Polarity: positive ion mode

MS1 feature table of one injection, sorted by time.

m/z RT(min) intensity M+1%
332.330 6.23 1.3e4 23
236.999 6.23 3.3e3 -
399.767 6.23 2.9e3 42
354.286 6.23 2.8e3 -
627.540 6.23 3.0e3 -
129.976 6.24 2.7e3 -
504.308 6.24 1.3e4 25
303.231 6.24 2.7e3 -
478.548 6.24 2.5e3 -
796.540 6.25 1.1e4 39
167.547 6.25 3.0e3 -
606.553 6.25 2.5e3 -
801.490 6.25 2.4e3 48
257.975 6.25 2.2e3 -
344.875 6.25 2.1e3 -
239.966 6.25 6.8e3 -
801.499 6.25 2.1e3 54
229.139 6.26 3.1e3 -
240.165 6.26 2.8e3 -
292.655 6.26 1.4e4 28
757.468 6.26 1.2e4 -
568.333 6.26 4.2e3 31
284.668 6.26 2.3e3 -
491.246 6.27 5.0e3 -
126.989 6.27 3.4e3 -
761.582 6.27 2.9e3 -
729.412 6.27 2.5e3 -
336.309 6.28 1.5e4 19
151.096 6.28 8.1e3 16
329.208 6.28 6.4e3 18
530.323 6.28 5.6e3 28
375.203 6.28 4.9e3 22
538.247 6.28 4.3e3 -
401.288 6.28 4.0e3 -
555.232 6.28 2.5e3 -
473.271 6.28 2.5e3 -
282.277 6.28 2.4e3 -
390.342 6.28 2.3e3 -
510.213 6.28 2.1e3 -
449.198 6.28 1.5e4 -
454.512 6.28 8.2e3 -
255.628 6.28 7.2e3 25
380.336 6.28 5.9e3 24
490.228 6.28 4.4e3 -
352.305 6.28 2.8e3 -
229.142 6.28 2.6e3 -
433.233 6.28 2.3e3 -
472.214 6.28 2.1e3 -
255.631 6.29 6.8e3 26
490.222 6.29 4.6e3 -
691.460 6.29 4.1e3 -
282.281 6.29 3.0e3 -
692.487 6.29 2.9e3 44
513.263 6.29 4.2e3 53
389.304 6.29 2.2e3 -
647.435 6.30 7.1e3 -
105.110 6.30 5.0e3 -
685.390 6.30 4.5e3 33
664.727 6.30 3.8e3 -
486.296 6.30 3.3e3 -
343.197 6.30 3.2e3 40
486.805 6.30 2.1e3 -
450.359 6.31 1.2e4 29
619.262 6.31 5.3e3 -
987.575 6.31 3.5e3 -
522.797 6.31 3.2e3 -
356.528 6.31 1.4e4 53
564.310 6.31 1.4e4 32
518.732 6.31 1.3e4 -
765.978 6.31 9.7e3 93
598.278 6.31 9.6e3 17
269.643 6.31 9.1e3 -
177.957 6.31 8.9e3 -
557.797 6.31 8.8e3 42
267.943 6.31 8.8e3 -
318.118 6.31 8.0e3 -
366.336 6.31 7.7e3 37
586.305 6.31 7.4e3 36
602.273 6.31 7.2e3 -
258.643 6.31 6.9e3 -
565.784 6.31 6.4e3 18
498.091 6.31 6.2e3 -
277.669 6.31 6.1e3 -
797.475 6.31 5.3e3 79
665.259 6.31 5.1e3 34
297.146 6.31 5.0e3 -
534.788 6.31 5.0e3 33
351.201 6.31 4.7e3 55
595.257 6.31 4.5e3 -
599.437 6.31 4.5e3 -
805.457 6.31 4.4e3 83
754.986 6.31 4.3e3 80
482.735 6.31 4.1e3 43
260.159 6.31 3.9e3 55
570.264 6.31 3.6e3 -
576.280 6.31 3.5e3 -
342.334 6.31 3.5e3 -
327.121 6.31 3.3e3 55
503.349 6.31 3.1e3 -
148.532 6.31 3.1e3 -
291.616 6.31 2.9e3 -
648.271 6.31 2.5e3 43
788.984 6.31 2.5e3 78
290.176 6.31 2.5e3 -
681.230 6.31 2.4e3 -
515.547 6.31 2.4e3 -
317.610 6.31 2.3e3 -
564.768 6.31 2.2e3 -
485.785 6.31 2.2e3 -
218.980 6.31 2.2e3 -
682.251 6.31 2.2e3 -
564.317 6.32 1.5e4 28
184.072 6.32 1.4e4 -
289.177 6.32 1.2e4 -
524.298 6.32 9.2e3 43
374.187 6.32 7.2e3 40
277.665 6.32 6.7e3 35
618.247 6.32 5.5e3 -
641.363 6.32 5.5e3 38
557.289 6.32 4.3e3 -
321.182 6.32 4.1e3 36
664.246 6.32 3.6e3 -
493.791 6.32 3.4e3 -
517.312 6.32 3.0e3 -
524.803 6.32 2.8e3 -
326.108 6.32 2.8e3 -
543.275 6.32 2.8e3 59
298.145 6.32 2.5e3 -
311.618 6.32 2.4e3 -
159.946 6.32 2.4e3 -
296.056 6.32 2.4e3 -
136.930 6.32 2.2e3 -
275.634 6.32 2.2e3 -
529.304 6.32 2.1e3 -
603.409 6.32 9.9e3 -
620.690 6.32 8.6e3 -
444.365 6.32 7.6e3 -
475.215 6.32 6.9e3 -
648.462 6.32 3.6e3 35
319.608 6.32 2.6e3 -
414.751 6.32 2.1e3 -
641.369 6.33 5.3e3 40
304.609 6.33 3.0e3 -
306.126 6.33 2.2e3 -
725.561 6.33 2.1e3 -
576.655 6.34 1.5e4 -
559.382 6.34 1.5e4 -
528.317 6.34 8.9e3 43
604.434 6.34 6.1e3 -
299.170 6.34 5.3e3 -
570.356 6.34 3.6e3 34
365.135 6.35 1.2e4 21
560.410 6.35 8.4e3 29
606.307 6.35 6.6e3 29
272.666 6.35 4.4e3 42
322.631 6.35 3.6e3 45
555.291 6.35 2.5e3 -
504.346 6.35 2.2e3 -
314.644 6.35 2.1e3 -
532.620 6.35 1.2e4 -
761.593 6.35 3.1e3 -
553.316 6.36 8.0e3 -
554.310 6.36 2.1e3 -
399.250 6.36 1.5e4 -
402.353 6.37 1.2e4 18
516.383 6.37 1.1e4 29
422.232 6.37 6.8e3 20
488.583 6.37 6.4e3 -
437.205 6.37 4.5e3 -
255.140 6.37 3.9e3 -
167.549 6.37 3.0e3 -
233.190 6.37 2.6e3 -
359.205 6.37 2.4e3 -
414.757 6.37 2.1e3 -
472.359 6.37 1.6e4 27
400.548 6.37 1.1e4 -
509.286 6.37 7.3e3 24
165.986 6.37 4.6e3 -
435.806 6.37 2.8e3 -
428.332 6.38 1.4e4 23
271.154 6.38 9.3e3 21
405.462 6.38 5.6e3 -
356.278 6.38 5.5e3 -
465.261 6.38 5.3e3 -
315.180 6.38 4.5e3 -
337.104 6.38 3.3e3 -
449.502 6.38 3.0e3 -
255.942 6.38 8.2e3 -
384.302 6.38 6.6e3 -
337.272 6.38 4.0e3 -
377.209 6.38 3.6e3 28
227.127 6.38 3.4e3 -
408.294 6.39 4.8e3 30
121.064 6.39 2.6e3 -
547.236 6.39 2.2e3 -
301.071 6.39 2.5e3 -
430.274 6.39 2.3e3 -
327.251 6.40 3.4e3 -
184.003 6.40 8.2e3 -
165.045 6.40 3.4e3 -
282.907 6.40 2.9e3 -
463.262 6.40 2.9e3 34
290.945 6.40 2.2e3 -
255.945 6.41 7.7e3 -
239.966 6.41 6.3e3 -
225.911 6.41 4.7e3 -
301.076 6.41 3.3e3 -
168.024 6.41 2.6e3 -
412.340 6.42 5.1e3 -
316.230 6.43 1.0e4 -
413.272 6.43 2.2e3 -
261.130 6.43 2.3e3 -
470.385 6.44 3.2e3 -
564.260 6.44 2.8e3 -
587.158 6.44 2.5e3 -
603.226 6.44 2.3e3 -
666.473 6.44 2.2e3 -
498.230 6.44 1.2e4 -
278.604 6.44 7.5e3 -
301.605 6.44 7.2e3 27
581.251 6.44 4.7e3 -
252.142 6.44 4.2e3 -
586.243 6.44 4.2e3 -
287.609 6.44 3.4e3 -
648.213 6.44 2.8e3 47
784.579 6.44 2.8e3 34
603.234 6.44 2.7e3 -
252.643 6.44 2.6e3 -
310.101 6.44 2.2e3 -
293.619 6.44 2.2e3 -
251.642 6.45 1.3e4 35
459.245 6.45 9.9e3 -
457.203 6.45 8.1e3 -
301.609 6.45 7.5e3 26
536.228 6.45 6.4e3 37
480.817 6.45 3.4e3 -
780.546 6.45 3.1e3 41
587.163 6.45 2.8e3 -
510.273 6.45 2.5e3 -
516.238 6.45 2.3e3 -
419.251 6.45 2.1e3 -
310.606 6.45 2.1e3 -
308.292 6.45 6.9e3 23
725.553 6.45 5.5e3 41
998.563 6.45 2.9e3 -
548.276 6.45 2.1e3 -
512.317 6.46 4.3e3 73
539.779 6.46 2.8e3 -
531.292 6.46 2.4e3 74
508.749 6.46 2.1e3 -
623.296 6.47 1.3e4 24
955.541 6.47 5.7e3 -
518.776 6.47 5.3e3 -
331.126 6.47 4.9e3 -
282.652 6.47 4.9e3 -
552.318 6.47 4.3e3 61
283.261 6.47 3.6e3 -
271.650 6.47 3.5e3 -
547.344 6.47 3.0e3 -
780.556 6.47 2.6e3 -
321.208 6.47 2.4e3 -
288.638 6.47 2.2e3 -
524.007 6.47 1.1e4 -
491.312 6.47 7.7e3 62
314.642 6.47 7.6e3 40
528.362 6.47 7.6e3 21
497.249 6.47 6.7e3 46
184.072 6.47 6.7e3 -
590.329 6.47 6.3e3 38
239.636 6.47 6.1e3 -
998.590 6.47 4.6e3 28
612.318 6.47 4.5e3 -
533.842 6.47 3.8e3 -
290.638 6.47 3.4e3 -
373.873 6.47 3.2e3 -
717.944 6.47 2.7e3 75
583.813 6.47 2.7e3 66
757.916 6.47 2.4e3 79
288.138 6.47 2.1e3 -
289.658 6.48 1.4e4 27
474.229 6.48 9.3e3 -
417.235 6.48 7.7e3 21
420.286 6.48 7.4e3 -
510.286 6.48 5.2e3 51
913.531 6.48 5.2e3 42
644.262 6.48 5.1e3 -
364.258 6.48 4.5e3 -
451.211 6.48 4.4e3 -
230.638 6.48 4.3e3 47
645.275 6.48 3.8e3 42
508.285 6.48 3.8e3 -
628.288 6.48 3.3e3 -
282.167 6.48 3.1e3 -
477.779 6.48 2.6e3 -
736.915 6.48 2.6e3 80
770.960 6.48 2.6e3 80
759.572 6.48 2.5e3 -
578.278 6.48 2.4e3 -
309.629 6.48 2.2e3 -
602.295 6.48 2.2e3 -
456.218 6.48 1.4e4 -
260.658 6.48 1.4e4 -
257.598 6.48 6.8e3 -
506.273 6.48 6.8e3 -
251.149 6.48 4.5e3 -
507.284 6.48 3.6e3 -
476.745 6.48 3.2e3 -
439.802 6.48 2.9e3 -
810.596 6.48 2.5e3 -
389.262 6.48 2.2e3 -
539.238 6.49 6.1e3 24
247.630 6.49 5.3e3 -
495.218 6.49 2.2e3 -
260.149 6.49 7.3e3 -
448.339 6.49 6.0e3 -
566.314 6.49 2.2e3 -
530.322 6.50 5.9e3 -
564.298 6.50 3.8e3 27
562.242 6.50 2.8e3 -
301.624 6.50 2.3e3 -
284.296 6.51 1.5e4 -
101.951 6.51 8.1e3 -
151.035 6.51 6.3e3 -
231.907 6.51 6.0e3 -
280.096 6.51 5.6e3 -
338.339 6.51 4.5e3 -
77.039 6.51 3.9e3 -
216.951 6.51 2.2e3 -
445.329 6.52 4.5e3 -
370.357 6.52 4.5e3 -
437.190 6.52 2.9e3 -
268.656 6.52 2.3e3 -
305.662 6.52 4.6e3 -
548.373 6.52 2.4e3 -
363.318 6.53 5.9e3 -
167.551 6.53 2.7e3 -
578.416 6.53 2.3e3 -
370.352 6.53 4.5e3 -
365.138 6.53 2.5e3 -
300.991 6.54 8.2e3 -
298.347 6.54 4.6e3 24
621.299 6.54 6.9e3 33
406.270 6.55 1.0e4 -
581.305 6.55 9.4e3 29
399.177 6.55 8.2e3 -
445.173 6.55 2.1e3 -
637.265 6.55 7.9e3 28
301.140 6.55 7.3e3 16
259.150 6.55 3.5e3 -
231.904 6.55 3.1e3 -
124.961 6.55 2.1e3 -
319.137 6.56 4.9e3 28
371.099 6.56 4.2e3 32
563.299 6.56 3.7e3 -
355.067 6.56 3.2e3 -
282.907 6.56 2.9e3 -
367.284 6.56 2.4e3 -
468.308 6.56 2.2e3 -
168.027 6.56 2.1e3 -
184.003 6.56 7.2e3 -
398.364 6.56 2.4e3 -
126.989 6.57 3.1e3 -
283.223 6.57 2.4e3 -
371.265 6.57 7.5e3 -
342.340 6.57 3.2e3 -
231.907 6.58 3.1e3 -
510.354 6.58 9.4e3 24
452.372 6.59 8.9e3 28
239.962 6.59 5.6e3 -
229.142 6.59 3.6e3 -
273.914 6.59 2.1e3 -
82.015 6.59 3.4e3 -
133.063 6.59 3.0e3 -
261.130 6.59 2.8e3 -
266.935 6.59 2.1e3 -
326.379 6.60 1.2e4 23
413.263 6.60 2.6e3 -
759.569 6.61 3.0e3 -
365.140 6.61 2.2e3 -
824.535 6.61 3.0e3 41
243.647 6.62 5.3e3 -
441.210 6.62 2.8e3 -
440.411 6.63 7.9e3 31
414.357 6.63 6.5e3 22
482.237 6.63 6.0e3 -
292.300 6.63 5.4e3 23
398.761 6.63 2.5e3 64
273.667 6.63 1.1e4 -
530.359 6.63 5.8e3 25
243.644 6.63 5.3e3 -
270.605 6.63 4.2e3 -
443.243 6.63 4.1e3 -
565.254 6.63 3.4e3 -
441.202 6.63 3.2e3 -
780.513 6.64 5.5e3 -
270.609 6.64 4.6e3 -
274.165 6.64 3.5e3 -
483.288 6.64 2.9e3 68
520.235 6.64 2.6e3 -
310.308 6.64 2.3e3 -
